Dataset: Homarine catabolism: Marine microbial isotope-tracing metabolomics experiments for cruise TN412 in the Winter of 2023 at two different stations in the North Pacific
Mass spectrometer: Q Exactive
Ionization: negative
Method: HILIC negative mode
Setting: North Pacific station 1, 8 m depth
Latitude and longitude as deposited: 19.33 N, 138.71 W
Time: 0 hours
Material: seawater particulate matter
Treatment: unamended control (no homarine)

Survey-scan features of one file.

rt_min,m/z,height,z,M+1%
12.42,135.970,3.8e4,-,-
12.43,195.051,1.6e5,-,-
12.43,262.908,6.5e4,-,-
12.43,180.926,3.2e4,-,-
12.43,215.068,2.7e4,-,-
12.45,188.939,1.6e5,-,-
12.45,294.904,5.5e4,-,-
12.46,122.967,1.9e5,-,-
12.46,235.121,4.6e4,-,-
12.46,77.968,3.4e4,-,-
12.48,101.060,1.7e5,-,-
12.48,166.957,1.1e5,-,-
12.48,175.061,7.2e4,-,-
12.48,72.008,5.7e4,-,-
12.48,199.985,5.4e4,-,-
12.48,112.998,5.2e4,-,-
12.48,157.051,4.7e4,-,-
12.48,211.277,4.6e4,-,-
12.48,343.125,4.4e4,-,-
12.48,157.011,4.2e4,-,-
12.48,143.034,4.0e4,-,-
12.49,231.981,8.4e4,-,-
12.49,283.629,4.3e4,-,-
12.49,171.102,4.2e4,-,-
12.49,144.975,4.1e4,-,-
12.49,159.992,3.8e4,-,-
12.51,132.056,1.4e5,-,-
12.51,210.059,1.1e5,-,-
12.51,91.029,9.8e4,-,-
12.53,74.024,1.1e5,-,-
12.53,231.060,1.0e5,-,-
12.53,188.056,6.6e4,-,-
12.53,189.012,6.2e4,-,-
12.53,144.027,5.3e4,-,-
12.53,126.016,4.9e4,-,-
12.53,146.024,4.5e4,-,-
12.53,103.039,4.3e4,-,-
12.53,148.025,2.9e4,-,-
12.54,93.033,2.0e5,-,-
12.54,161.045,1.3e5,-,-
12.54,141.001,1.1e5,-,-
12.54,166.009,4.5e4,-,-
12.54,154.959,4.2e4,-,-
12.54,82.960,3.5e4,-,-
12.54,265.957,3.1e4,-,-
12.56,214.081,1.5e5,-,-
12.56,146.965,6.6e4,-,-
12.57,278.001,4.0e4,-,-
12.59,96.008,3.5e4,-,-
12.59,113.023,3.4e4,-,-
12.60,143.107,1.7e5,-,-
12.62,329.031,9.5e4,-,-
12.62,214.048,6.9e4,-,-
12.62,174.889,6.2e4,-,-
12.62,250.948,4.2e4,-,-
12.62,172.970,3.1e4,-,-
12.63,241.996,5.7e4,-,-
12.65,109.040,1.8e5,-,-
12.65,65.013,1.1e5,-,-
12.65,92.024,5.6e4,-,-
12.65,61.004,5.4e4,-,-
12.65,95.024,4.4e4,-,-
12.66,273.992,1.5e5,-,-
12.66,202.003,8.0e4,-,-
12.68,212.877,4.9e4,-,-
12.68,143.070,3.9e4,-,-
12.70,138.019,7.4e4,-,-
12.70,226.933,3.7e4,-,-
12.70,223.994,2.5e4,-,-
12.71,237.124,1.1e5,-,-
12.71,231.023,9.3e4,-,-
12.71,120.056,6.0e4,-,-
12.71,212.132,5.9e4,-,-
12.71,186.025,5.7e4,-,-
12.71,399.037,4.3e4,-,-
12.71,361.980,3.2e4,-,-
12.71,134.035,3.2e4,-,-
12.73,359.045,1.6e5,-,-
12.73,61.017,1.5e5,-,-
12.73,353.028,6.9e4,-,-
12.73,184.002,5.9e4,-,-
12.74,61.036,9.5e4,-,-
12.74,337.052,5.6e4,-,-
12.74,320.011,5.1e4,-,-
12.74,357.134,4.1e4,-,-
12.76,331.046,5.4e4,-,-
12.76,339.904,3.1e4,-,-
12.76,72.992,2.8e4,-,-
12.77,214.080,1.7e5,-,-
12.77,181.014,8.1e4,-,-
12.77,307.968,5.2e4,-,-
12.77,143.034,4.6e4,-,-
12.77,148.025,2.4e4,-,-
12.79,194.997,9.6e4,-,-
12.79,226.018,5.6e4,-,-
12.80,131.082,1.7e5,-,-
12.80,174.088,1.5e5,-,-
12.80,313.985,7.4e4,-,-
12.80,196.070,3.9e4,-,-
12.80,157.011,3.9e4,-,-
12.80,165.040,3.7e4,-,-
12.82,131.034,1.8e5,-,-
12.82,61.027,8.3e4,-,-
12.82,68.013,6.3e4,-,-
12.82,157.086,3.7e4,-,-
12.87,103.039,3.1e4,-,-
12.88,339.037,6.1e4,-,-
12.88,193.071,4.2e4,-,-
12.88,191.056,3.0e4,-,-
12.93,120.971,3.1e4,-,-
12.94,88.039,1.6e5,-,-
12.94,194.004,1.5e5,-,-
12.94,161.045,1.4e5,-,-
12.94,259.977,8.8e4,-,-
12.94,61.027,7.9e4,-,-
12.94,115.003,5.7e4,-,-
12.96,113.023,4.9e4,-,-
12.96,227.980,3.2e4,-,-
12.97,114.019,4.0e4,-,-
12.99,341.109,9.2e4,-,-
12.99,159.029,6.2e4,-,-
12.99,74.024,4.3e4,-,-
13.00,135.970,4.0e4,-,-
13.00,157.050,2.9e4,-,-
13.04,80.974,3.7e4,-,-
13.05,61.037,4.2e4,-,-
13.08,235.121,5.1e4,-,-
13.08,283.629,4.1e4,-,-
13.08,177.040,3.7e4,-,-
13.08,354.878,3.2e4,-,-
13.10,312.011,3.6e4,-,-
13.11,78.958,4.7e4,-,-
13.11,191.056,4.3e4,-,-
13.13,61.002,2.0e5,-,-
13.13,167.057,4.1e4,-,-
13.15,144.975,5.0e4,-,-
13.15,181.014,4.1e4,-,-
13.15,194.952,2.6e4,-,-
13.16,61.027,7.5e4,-,-
13.18,171.006,5.6e4,-,-
13.18,244.906,3.9e4,-,-
13.18,310.878,3.4e4,-,-
13.19,394.850,2.9e4,-,-
13.19,87.019,2.7e4,-,-
13.21,129.018,1.2e5,-,-
13.21,61.027,6.7e4,-,-
13.21,234.932,2.9e4,-,-
13.24,85.028,1.1e5,-,-
13.24,112.998,3.9e4,-,-
13.25,196.935,3.4e4,-,-
13.25,114.935,2.5e4,-,-
13.27,268.925,3.6e4,-,-
13.27,168.049,3.2e4,-,-
13.27,170.028,2.2e4,-,-
13.29,103.998,1.4e5,-,-
13.29,323.029,5.8e4,-,-
13.29,207.051,4.3e4,-,-
13.29,211.277,4.1e4,-,-
13.29,226.932,3.6e4,-,-
13.30,96.959,4.3e4,-,-
13.30,128.034,4.3e4,-,-
13.30,194.939,4.1e4,-,-
13.30,165.040,2.6e4,-,-
13.32,312.012,2.9e4,-,-
13.33,272.019,3.3e4,-,-
13.33,124.073,2.5e4,-,-
13.35,214.081,1.9e5,-,-
13.35,74.024,4.6e4,-,-
13.35,99.008,4.1e4,-,-
13.37,165.019,1.4e5,-,-
13.37,293.176,2.7e4,-,-
13.38,157.011,3.6e4,-,-
13.38,103.039,3.2e4,-,-
13.40,61.115,2.1e5,-,-
13.40,61.027,8.2e4,-,-
13.40,116.959,3.3e4,-,-
13.41,135.970,4.1e4,-,-
13.41,114.935,3.2e4,-,-
13.43,89.023,1.1e5,-,-
13.43,154.995,5.4e4,-,-
13.43,86.024,4.6e4,-,-
13.45,123.901,5.6e4,-,-
13.45,196.935,3.9e4,-,-
13.46,100.985,1.8e5,-,-
13.46,283.629,4.3e4,-,-
13.48,235.121,5.9e4,-,-
13.49,228.932,2.2e5,-,-
13.49,171.102,3.4e4,-,-
13.49,113.023,3.3e4,-,-
13.49,168.049,2.5e4,-,-
13.52,61.001,2.0e5,-,-
13.52,109.040,1.2e5,-,-
13.54,180.958,1.1e5,-,-
13.56,328.925,1.0e5,-,-
13.56,205.035,5.7e4,-,-
13.56,103.039,3.6e4,-,-
13.57,166.957,1.5e5,-,-
13.57,161.008,3.7e4,-,-
13.59,177.040,1.7e5,-,-
13.59,145.013,1.2e5,-,-
13.59,107.035,1.0e5,-,-
13.59,132.056,6.1e4,-,-
13.59,283.638,5.6e4,-,-
13.59,159.029,5.4e4,-,-
13.59,234.932,3.0e4,-,-
13.59,175.024,3.0e4,-,-
13.60,101.023,1.5e5,-,-
13.60,82.960,3.2e4,-,-
13.62,157.086,2.2e4,-,-
13.63,112.998,2.3e4,-,-
13.65,98.966,1.8e5,-,-
13.65,194.952,3.5e4,-,-
13.66,122.967,2.0e5,-,-
13.66,145.123,2.3e4,-,-
13.68,167.057,3.6e4,-,-
13.68,165.040,3.1e4,-,-
13.68,93.017,2.4e4,-,-
13.71,206.046,4.9e4,-,-
13.71,310.878,2.9e4,-,-
13.73,244.906,5.3e4,-,-
13.73,312.902,3.5e4,-,-
13.73,99.044,3.1e4,-,-
13.74,226.931,3.2e4,-,-
13.76,199.170,4.7e4,-,-
13.76,394.851,2.8e4,-,-
13.79,74.993,1.1e5,-,-
13.79,204.913,6.2e4,-,-
13.79,268.925,3.5e4,-,-
13.79,114.935,3.0e4,-,-
13.80,354.879,4.0e4,-,-
13.80,135.970,3.0e4,-,-
13.82,168.049,3.5e4,-,-
13.82,96.008,3.3e4,-,-
13.85,112.998,3.3e4,-,-
13.87,131.034,1.0e5,-,-
13.90,224.930,3.7e4,-,-
13.90,310.878,3.7e4,-,-
13.90,113.023,3.6e4,-,-
13.90,143.070,3.6e4,-,-
13.91,328.879,7.3e4,-,-
13.93,194.939,4.8e4,-,-
13.93,163.024,4.6e4,-,-
13.93,157.011,4.5e4,-,-
13.93,211.277,4.5e4,-,-
13.93,212.877,4.5e4,-,-
13.93,161.045,4.0e4,-,-
13.95,95.975,3.6e4,-,-
13.96,179.055,2.2e5,-,-
13.96,115.003,2.0e5,-,-
13.96,148.025,3.5e4,-,-
13.98,61.017,1.3e5,-,-
13.98,102.055,3.8e4,-,-
13.99,71.013,6.9e4,-,-
13.99,157.086,3.0e4,-,-
14.01,250.948,9.6e4,-,-
14.01,154.995,4.0e4,-,-
14.02,283.629,4.4e4,-,-
14.02,167.057,3.9e4,-,-
14.04,68.013,4.7e4,-,-
14.04,354.879,4.4e4,-,-
14.06,107.035,1.5e5,-,-
14.06,61.027,8.6e4,-,-
14.06,165.040,2.8e4,-,-
14.07,337.906,6.2e4,-,-
14.07,503.162,4.2e4,-,-
14.13,186.933,2.6e4,-,-
14.15,181.014,4.6e4,-,-
14.15,82.960,3.8e4,-,-
14.16,226.926,4.2e4,-,-
14.16,268.925,4.0e4,-,-
14.16,293.176,3.3e4,-,-
14.16,87.019,2.5e4,-,-
14.18,289.033,1.1e5,-,-
14.18,78.958,3.7e4,-,-
14.18,139.937,2.9e4,-,-
14.20,141.001,1.2e5,-,-
14.20,262.908,9.8e4,-,-
14.20,294.904,9.1e4,-,-
14.20,212.017,5.3e4,-,-
14.20,146.024,5.0e4,-,-
14.20,114.935,2.6e4,-,-
14.21,184.937,7.2e4,-,-
14.23,61.002,1.6e5,-,-
14.25,152.986,6.4e4,-,-
14.25,206.046,4.9e4,-,-
14.25,283.629,4.0e4,-,-
14.25,165.040,3.4e4,-,-
14.25,113.023,2.6e4,-,-
14.26,212.133,5.7e4,-,-
14.26,224.930,4.4e4,-,-
14.31,188.939,1.9e5,-,-
14.31,334.897,6.4e4,-,-
14.31,246.930,6.1e4,-,-
14.31,272.019,4.2e4,-,-
14.31,198.968,3.1e4,-,-
14.31,194.939,2.4e4,-,-
14.32,290.902,3.9e4,-,-
14.32,157.086,3.5e4,-,-
14.34,61.027,7.9e4,-,-
14.35,95.975,2.7e4,-,-
14.37,394.851,3.6e4,-,-
14.37,241.012,2.6e4,-,-
14.37,376.861,2.5e4,-,-
14.39,109.040,1.2e5,-,-
14.40,132.056,5.4e4,-,-
14.42,114.935,3.6e4,-,-
14.42,118.941,2.8e4,-,-
14.43,80.011,6.7e4,-,-
14.43,123.901,4.6e4,-,-
14.45,154.959,7.2e4,-,-
14.45,196.935,3.0e4,-,-
14.46,276.901,3.1e4,-,-
14.48,157.011,3.7e4,-,-
14.48,178.933,2.5e4,-,-
14.49,165.019,5.4e4,-,-
14.49,226.926,4.1e4,-,-
14.49,143.071,4.0e4,-,-
14.49,112.998,3.6e4,-,-
14.51,156.942,2.1e5,-,-
14.51,140.965,7.7e4,-,-
14.53,116.927,8.5e4,-,-
14.53,206.046,4.8e4,-,-
14.53,78.918,4.1e4,-,-
14.53,114.019,3.2e4,-,-
14.54,88.003,3.6e4,-,-
14.56,222.915,1.6e5,-,-
14.56,118.008,6.4e4,-,-
14.56,224.930,5.6e4,-,-
14.57,146.965,7.6e4,-,-
14.59,61.002,2.1e5,-,-
14.59,135.970,4.0e4,-,-
14.59,310.878,3.9e4,-,-
14.59,283.629,3.9e4,-,-
14.61,107.035,2.0e5,-,-
14.61,65.013,1.4e5,-,-
14.61,91.029,1.4e5,-,-
14.61,68.013,1.1e5,-,-
14.61,82.029,9.0e4,-,-
14.61,120.971,8.6e4,-,-
14.61,148.051,6.0e4,-,-
14.61,95.024,6.0e4,-,-
14.61,86.024,5.6e4,-,-
14.61,81.045,5.1e4,-,-
14.61,116.958,2.5e4,-,-
14.64,74.024,5.0e4,-,-
14.64,144.975,4.7e4,-,-
14.68,124.024,2.4e4,-,-
14.70,142.980,6.1e4,-,-
14.70,290.903,3.9e4,-,-
14.72,149.008,1.4e5,-,-
14.72,172.970,8.7e4,-,-
14.73,376.861,4.3e4,-,-
14.73,167.057,3.4e4,-,-
14.75,394.851,5.3e4,-,-
14.75,212.019,5.0e4,-,-
14.75,107.049,3.1e4,-,-
14.75,102.055,3.1e4,-,-
14.77,314.886,6.5e4,-,-
14.78,109.941,3.7e4,-,-
14.80,138.940,2.8e4,-,-
14.80,196.935,2.6e4,-,-
14.83,254.919,8.4e4,-,-
14.84,223.046,8.4e4,-,-
14.84,244.906,4.3e4,-,-
14.84,171.102,3.1e4,-,-
14.86,211.277,4.2e4,-,-
14.86,134.985,2.8e4,-,-
14.87,224.906,8.2e4,-,-
14.89,141.001,1.1e5,-,-
14.91,168.981,2.0e5,-,-
14.91,137.940,1.5e5,-,-
14.92,156.939,6.4e4,-,-
14.94,214.081,2.0e5,-,-
14.94,101.023,1.9e5,-,-
14.94,63.999,9.0e4,-,-
15.27,96.870,2.0e5,-,-
15.32,210.059,1.3e5,-,-
15.34,143.107,2.1e5,-,-
15.38,218.905,1.5e5,-,-
15.38,61.027,1.3e5,-,-
15.40,112.985,1.4e5,-,-
15.40,254.894,1.3e5,-,-
15.48,414.821,1.9e5,-,-
15.50,96.977,2.0e5,-,-
15.50,89.023,7.6e4,-,-
15.50,61.004,7.5e4,-,-
15.51,300.980,9.0e4,-,-
15.54,470.898,8.6e4,-,-
15.54,95.979,6.8e4,-,-
15.56,84.008,8.9e4,-,-
15.57,154.965,1.5e5,-,-
15.57,71.013,6.1e4,-,-
15.59,436.803,9.7e4,-,-
15.59,63.999,8.3e4,-,-
15.59,111.008,5.7e4,-,-
15.61,249.970,6.4e4,-,-
15.62,218.885,1.3e5,-,-
15.62,78.918,5.9e4,-,-
15.64,338.854,6.7e4,-,-
15.64,124.000,3.7e4,-,-
